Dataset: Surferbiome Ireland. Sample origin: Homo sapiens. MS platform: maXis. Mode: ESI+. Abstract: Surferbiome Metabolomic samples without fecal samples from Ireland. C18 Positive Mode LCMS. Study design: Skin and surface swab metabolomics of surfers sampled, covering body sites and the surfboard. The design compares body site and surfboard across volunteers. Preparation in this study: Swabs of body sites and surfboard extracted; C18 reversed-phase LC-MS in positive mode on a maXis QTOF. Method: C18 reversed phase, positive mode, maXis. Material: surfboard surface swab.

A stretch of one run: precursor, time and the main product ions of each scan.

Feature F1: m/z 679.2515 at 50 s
163.0759|4
337.1053|57
338.1115|13
339.1085|6
365.1364|100
366.1368|18
367.1350|6

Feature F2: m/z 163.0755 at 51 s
85.0621|26
105.0341|44
106.0394|19
114.9496|19
117.0520|2
118.0736|11
123.0410|21
125.9822|18
127.0128|17
145.0881|16
145.1169|14
163.0736|100

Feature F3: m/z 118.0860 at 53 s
117.0907|37
117.9570|12
118.0868|100
118.1211|17

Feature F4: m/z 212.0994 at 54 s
101.0616|5
105.0324|33
106.0376|10
107.0881|4
141.1052|5
149.0598|100
150.0636|9
155.1551|6
170.9127|4
171.0999|4
193.1270|4
195.1493|4

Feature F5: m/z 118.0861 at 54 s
100.0212|38
118.0872|100

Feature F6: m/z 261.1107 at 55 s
80.9495|29
163.1140|29
176.0232|24
178.9974|31
180.0041|32
181.1206|30
197.0056|31
197.0530|30
203.0414|25
205.1970|26
210.8997|19
214.9256|21
221.0240|27
221.0802|36
225.1529|75
227.1658|26
236.0138|36
238.1931|28
256.8861|28
261.1121|100

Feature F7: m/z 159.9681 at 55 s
79.0524|43
89.9391|39
97.0633|31
97.0790|21
97.1049|28
106.9400|33
113.0585|39
113.9649|30
114.1029|25
123.0829|20
128.9468|35
130.9773|42
131.9711|30
141.0902|73
141.9543|31
142.0111|11
142.0893|23
142.9602|19
143.0720|48
146.0691|8
159.9697|100

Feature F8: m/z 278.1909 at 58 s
118.0822|59
155.1579|46
173.0529|35
181.1205|12
191.0854|34
213.0761|44
214.2180|16
223.1361|30
233.0608|27
233.1311|54
236.9430|25
242.1423|43
255.9311|34
256.2683|20
260.1172|58
261.1730|37
278.1873|100

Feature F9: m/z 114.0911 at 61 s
97.0262|12
114.0916|100

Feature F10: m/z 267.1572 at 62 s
100.0451|59
101.0597|48
113.0586|49
127.0735|18
133.1017|24
137.1383|32
155.9985|48
159.0874|65
184.9936|50
194.1729|5
196.9192|15
209.1158|40
209.9166|14
231.1440|46
233.1187|53
245.0465|33
248.2558|31
249.0614|34
249.1116|35
250.1480|25
251.1897|37
267.1576|100

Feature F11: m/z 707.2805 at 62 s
162.9035|14
181.0164|15
204.0711|12
296.3116|13
306.1300|16
337.0962|12
339.9563|15
362.1854|15
363.8746|15
365.1364|100
366.1389|19
366.2104|12
367.1315|18
373.1241|18
381.0643|12
391.1926|13
409.0689|12
426.1824|13
450.2149|18
607.2864|13
650.6573|12
670.2995|12

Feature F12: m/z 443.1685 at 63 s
81.9433|12
86.0956|12
105.0306|14
132.1006|20
141.8925|16
192.1778|18
214.9342|18
233.0794|100
233.1274|21
234.0801|17
235.0800|14
250.1979|16
254.0137|19
267.0522|16
283.0195|23
287.1174|16
307.2261|13
309.0825|17
337.0978|21
339.0840|12
345.0656|12
415.0765|15

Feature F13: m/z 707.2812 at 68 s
156.9508|12
218.9602|10
223.0946|9
267.1597|14
298.9211|9
317.1340|12
323.1161|10
365.1371|100
365.1989|11
366.1339|17
367.1427|13
376.9503|12
393.0148|14
395.0706|12
399.0713|10
407.0568|10
421.9372|10
429.8340|13
437.0473|11
443.0938|12
474.9712|12
535.1829|12

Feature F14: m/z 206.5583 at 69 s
105.0307|98
108.9537|38
116.9295|61
125.0980|52
138.0150|31
144.0032|43
159.1801|13
160.0088|20
162.0065|50
170.0434|58
171.1052|41
179.0267|35
184.9664|35
187.9632|46
189.0549|29
191.0938|57
193.8682|14
195.0491|100
203.9404|38

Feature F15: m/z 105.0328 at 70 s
82.9469|29
84.9577|31
105.0319|100

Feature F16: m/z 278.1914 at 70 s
99.1108|23
121.0624|23
143.1077|19
148.9251|38
157.0878|35
177.1274|34
178.0917|19
191.0663|47
205.1017|27
212.9892|42
219.1162|39
221.0743|34
233.1331|39
239.0407|32
251.1140|15
261.1699|32
261.2245|44
262.1764|25
264.2307|20
267.0428|22
278.1908|100

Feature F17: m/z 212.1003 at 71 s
77.0399|5
105.0339|37
123.0424|4
149.0185|4
149.0595|100
150.0622|14
151.0602|4
171.0583|5
171.1077|5
197.1228|4

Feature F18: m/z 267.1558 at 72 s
105.0307|24
109.0616|15
109.1114|29
125.9844|19
158.1034|18
162.9084|24
165.1641|26
190.0154|13
190.1332|19
205.1230|19
221.0122|17
221.1570|16
227.0939|28
231.1287|15
238.9914|20
249.1334|17
250.1478|17
251.2116|16
253.9697|13
265.1329|19
265.2490|23
267.1547|100

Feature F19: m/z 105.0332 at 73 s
84.9595|22
105.0338|100

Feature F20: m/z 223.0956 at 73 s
101.0616|44
113.0606|32
119.9625|39
138.0522|38
141.9618|35
149.0197|32
153.1070|34
154.9870|34
165.1053|53
177.0585|31
182.9980|33
195.1211|32
196.2195|27
207.1034|31
207.1893|28
207.7648|4
223.0941|100

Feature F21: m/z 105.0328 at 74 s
77.3367|30
85.6406|34
105.0322|100

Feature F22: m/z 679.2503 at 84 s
337.1038|79
337.1809|5
338.1095|11
339.1145|6
365.1358|100
366.1414|35
367.1405|8

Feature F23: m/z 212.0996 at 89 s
80.0986|5
95.0875|5
103.0032|5
105.0332|50
105.0535|5
106.0367|12
111.1138|4
123.0409|5
131.1661|4
134.1217|6
143.0956|7
149.0594|100
149.9602|5
150.0621|11
151.0307|5
189.9522|5

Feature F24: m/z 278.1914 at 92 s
87.0425|71
105.1284|34
124.0861|63
132.1034|74
143.1860|39
143.9028|14
158.0033|6
165.1461|38
184.0724|27
199.0165|43
205.1000|31
219.1129|46
231.1134|59
233.1334|46
239.1264|66
263.7975|6
278.1888|100

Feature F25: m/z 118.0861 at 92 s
113.9648|10
118.0881|100

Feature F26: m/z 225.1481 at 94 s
105.0357|68
109.0616|69
110.0561|86
127.0823|26
139.0091|22
146.0955|45
149.0560|88
150.0235|51
161.0943|62
166.0594|83
169.0932|41
170.0562|91
179.0585|64
181.1205|62
182.9792|72
190.1715|78
201.9777|55
207.1378|47
209.2114|24
210.0691|68
212.9804|58
215.0771|100

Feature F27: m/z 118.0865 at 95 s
95.8781|4
118.0855|100

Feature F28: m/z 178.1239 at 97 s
79.0523|43
91.0527|56
92.9422|60
103.0395|39
114.9835|36
118.0864|34
119.0670|51
131.9686|20
135.0232|37
146.9567|59
151.0721|31
160.0990|50
161.1294|32
162.0036|51
163.0375|33
167.0211|37
168.0941|46
178.1218|100

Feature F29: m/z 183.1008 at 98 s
88.9349|19
95.0844|20
97.9677|25
99.0434|38
105.0326|18
111.0844|21
123.0806|18
125.0612|17
131.9709|18
137.0636|20
141.9587|92
148.0504|19
154.9943|16
155.0636|17
155.1102|18
159.9686|100
160.9694|24
165.0914|47
177.9792|34
178.9758|21
181.1337|17
183.0993|91

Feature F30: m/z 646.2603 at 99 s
105.0326|15
149.0601|100
150.0657|11
214.9050|12
241.8761|11
305.1494|13
306.1364|14
307.1493|16
310.9689|11
315.1227|24
316.1266|39
332.1471|11
335.1895|11
337.1042|57
337.1503|10
355.0887|12
366.1221|14
367.8471|18
445.2298|11
508.9322|11
523.1152|10
545.1660|11

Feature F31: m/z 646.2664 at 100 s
145.0210|10
148.9443|14
149.0609|100
150.0641|24
196.0300|9
267.0489|11
267.1591|14
287.0635|13
307.1006|10
315.1213|41
316.1301|24
332.1474|16
337.1041|78
337.1759|15
339.1059|9
365.1409|10
405.0855|9
445.2130|13
495.1034|12
511.1859|11
582.1516|10
587.0828|10

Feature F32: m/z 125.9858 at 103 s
84.9576|100
85.0639|94
88.9333|100
104.1219|94

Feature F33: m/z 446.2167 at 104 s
86.0927|29
121.8969|29
132.1028|100
149.0608|44
173.0842|31
207.0689|34
233.0788|25
235.0830|25
239.0065|27
260.0207|24
262.1052|30
287.0197|38
287.1005|34
302.9899|31
304.0531|35
329.0132|29
337.1065|48
338.1475|28
342.0811|30
389.0520|23
405.0695|22
406.0663|25

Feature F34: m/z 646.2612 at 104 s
149.0603|100
150.0599|15
240.1264|18
294.9610|14
299.1923|17
301.1347|18
306.1155|18
307.1040|18
315.1177|60
316.1307|18
329.0925|16
331.0571|15
332.1435|23
333.2235|17
335.1859|17
337.1063|67
343.1444|21
445.0662|17
487.1826|14
506.0484|14
515.2795|21
618.1545|20

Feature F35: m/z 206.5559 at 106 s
81.0335|42
88.0413|35
92.9998|35
95.0836|42
97.0240|39
105.0353|100
115.9747|37
123.0828|50
128.0678|43
136.0345|5
138.0357|51
146.0569|49
148.0843|30
149.0996|38
160.0186|39
170.9177|5
186.8525|29
195.0452|70
196.0661|35

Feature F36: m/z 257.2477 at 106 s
83.0845|56
105.0313|100
123.0409|60
135.1156|32
153.0872|42
163.0722|52
164.1589|49
177.1033|46
179.0636|60
195.1181|51
215.0536|31
220.2107|43
221.1479|44
221.2070|48
223.1329|35
233.0544|44
233.2123|32
239.1311|41
239.1457|55
240.1541|50
240.1788|46
249.0358|39

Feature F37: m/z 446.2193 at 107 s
86.0974|30
105.0326|55
132.0691|29
132.1014|100
149.0641|29
181.0802|31
206.0119|25
233.0766|87
235.1286|30
237.0468|38
266.0363|21
281.1731|21
289.1046|35
297.1705|32
303.2148|33
332.2227|21
337.0955|19
384.8914|26
407.0603|20
409.0543|32
444.2446|21
444.3242|24

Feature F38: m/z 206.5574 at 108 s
105.0327|79
107.0406|91
110.1082|100
145.0856|48
147.1207|61
149.1045|79
165.1230|28
169.0905|88
171.0971|21
195.0238|60

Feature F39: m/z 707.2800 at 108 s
149.0608|30
178.9971|16
233.0788|27
262.8105|23
318.9025|14
337.1123|24
359.0026|30
363.9763|14
365.1367|100
366.0118|15
366.1375|48
367.1270|18
367.1536|15
409.0560|17
437.9032|20
454.8910|16
504.9043|19
512.9808|21
530.1403|26
534.9846|17
574.9033|15
635.2327|18

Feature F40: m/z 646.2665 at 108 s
105.0326|11
108.9639|20
149.0587|100
150.0585|15
282.0304|16
302.9449|16
307.1493|13
315.1223|35
316.1244|23
329.2151|19
331.1873|15
332.1472|24
336.2166|17
337.1073|53
337.1649|17
338.1146|12
347.2180|13
365.1377|14
406.9681|12
407.0603|11
518.9952|14
643.2943|12

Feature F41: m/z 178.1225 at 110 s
110.0602|24
115.9747|23
118.0842|19
119.0558|22
130.9612|22
138.0637|9
142.0914|26
150.0136|22
158.9692|29
161.9480|19
165.9823|20
178.1214|100

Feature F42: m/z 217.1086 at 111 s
95.0875|38
98.0075|32
105.0334|29
137.0915|19
147.9852|26
160.9857|23
175.0117|30
175.0302|22
177.9827|34
179.0052|9
183.1055|30
195.0544|40
197.0082|62
201.1479|25
214.0928|19
215.0245|100
217.1055|73

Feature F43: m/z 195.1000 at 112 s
89.0570|35
105.0306|40
137.0567|39
141.9684|32
155.0736|42
160.9202|34
190.8436|31
190.9755|35
195.1005|100

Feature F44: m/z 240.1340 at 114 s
79.1106|16
80.9458|15
85.1005|20
85.8946|9
105.0346|40
117.0970|21
121.1059|23
123.0761|18
135.1110|19
137.0612|17
150.0988|18
163.0754|100
164.0773|15
166.1668|16
177.1561|12
193.2041|14
197.0973|20
203.1034|13
207.0574|17
215.0244|15
225.0641|12
230.0718|17

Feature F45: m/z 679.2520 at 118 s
337.1039|93
338.1076|26
364.1925|5
365.1352|100
365.1797|4
366.1403|30

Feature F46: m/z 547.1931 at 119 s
233.0779|12
337.1048|100
338.1071|19

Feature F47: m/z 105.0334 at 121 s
104.0739|17
105.0328|100

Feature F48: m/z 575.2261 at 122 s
101.0576|7
143.9219|6
164.9214|8
215.0187|8
233.0830|10
259.7357|9
260.1747|8
261.1104|24
263.1169|8
265.1359|8
330.1934|6
337.1079|37
337.1491|15
338.1102|13
338.1440|7
365.1374|100
365.1965|21
366.1336|16
367.1448|9
368.1638|7
389.0953|8
401.1226|8

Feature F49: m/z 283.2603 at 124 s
125.0934|40
125.1290|45
135.1180|50
141.1594|48
167.1471|50
183.1055|39
191.1045|36
197.0137|36
202.9194|46
205.1198|48
207.1805|46
209.1853|52
225.0791|37
225.1119|100
243.2290|35
248.1301|45
248.2428|37
249.1362|51
257.2618|40
269.2102|36
270.9351|45
271.1151|40

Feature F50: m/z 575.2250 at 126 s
179.1250|11
182.0742|11
233.0787|14
249.1114|11
260.8487|16
261.1127|28
262.1108|9
265.1491|25
321.2216|11
337.1053|68
338.1102|32
340.0624|9
353.2038|10
362.6960|9
364.2954|10
365.1346|100
366.1357|35
367.1521|16
372.0802|10
446.0948|12
461.8583|15
531.1896|10

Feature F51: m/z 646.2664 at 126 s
149.0613|85
149.8873|18
314.9818|26
315.1244|100
315.1653|16
317.1234|19
332.1526|19
332.1906|20
333.1477|27
335.0917|17
337.1044|87
348.1376|19
365.1267|20
366.1358|23
367.0665|22
404.8580|17
408.1324|19
413.9761|19
474.1787|18
488.1182|25
566.2953|27
598.1699|29

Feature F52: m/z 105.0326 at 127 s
87.0445|22
88.0228|9
95.0469|17
99.0237|28
102.0352|12
103.0518|24
105.0335|100

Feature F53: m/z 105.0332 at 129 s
77.0346|6
105.0331|100

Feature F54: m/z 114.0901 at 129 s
89.9182|2
114.0934|100

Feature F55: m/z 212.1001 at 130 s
105.0329|43
106.0343|5
140.8501|4
149.0083|4
149.0590|100
149.0970|4
150.0627|26
151.0623|5
151.9725|4
154.9447|4
169.1265|4
176.1178|4
179.0741|5
195.1235|5
195.1874|5

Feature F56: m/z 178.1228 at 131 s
114.0899|18
119.0497|25
122.0856|32
133.9903|18
149.0242|30
155.9782|11
159.0643|21
170.8786|22
178.1239|100

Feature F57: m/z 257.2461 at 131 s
81.0710|53
84.0876|55
87.0424|63
95.0583|37
97.0631|53
105.0355|50
111.0738|50
118.1014|61
141.0879|45
153.1264|49
156.0924|50
163.0777|100
164.0778|54
165.0839|44
187.0263|52
195.1707|37
222.1449|42
237.2240|15
238.2385|25
239.1536|47
241.1499|46
257.2448|86

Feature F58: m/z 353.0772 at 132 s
79.9757|76
109.0696|45
109.1049|67
150.0597|65
151.0989|77
173.1494|45
181.0827|58
182.0952|51
184.1099|47
193.1238|48
201.0517|45
233.0815|100
249.0418|44
295.1997|56
296.1567|40
312.1931|51
317.2642|44
319.1116|47
322.9403|41
335.2728|55
346.1775|41
351.2126|82

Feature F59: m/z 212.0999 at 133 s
85.0987|4
92.1143|6
95.0952|4
96.0786|4
97.0631|5
105.0331|26
106.0361|5
131.0385|7
139.8563|5
143.0717|6
144.0792|4
149.0596|100
149.0995|6
150.0667|9
154.0873|5
159.0318|6
177.1296|4
195.0653|5

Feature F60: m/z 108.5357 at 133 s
87.0017|32
87.2707|13
98.0133|34
98.5114|100
99.5802|11
104.4365|6
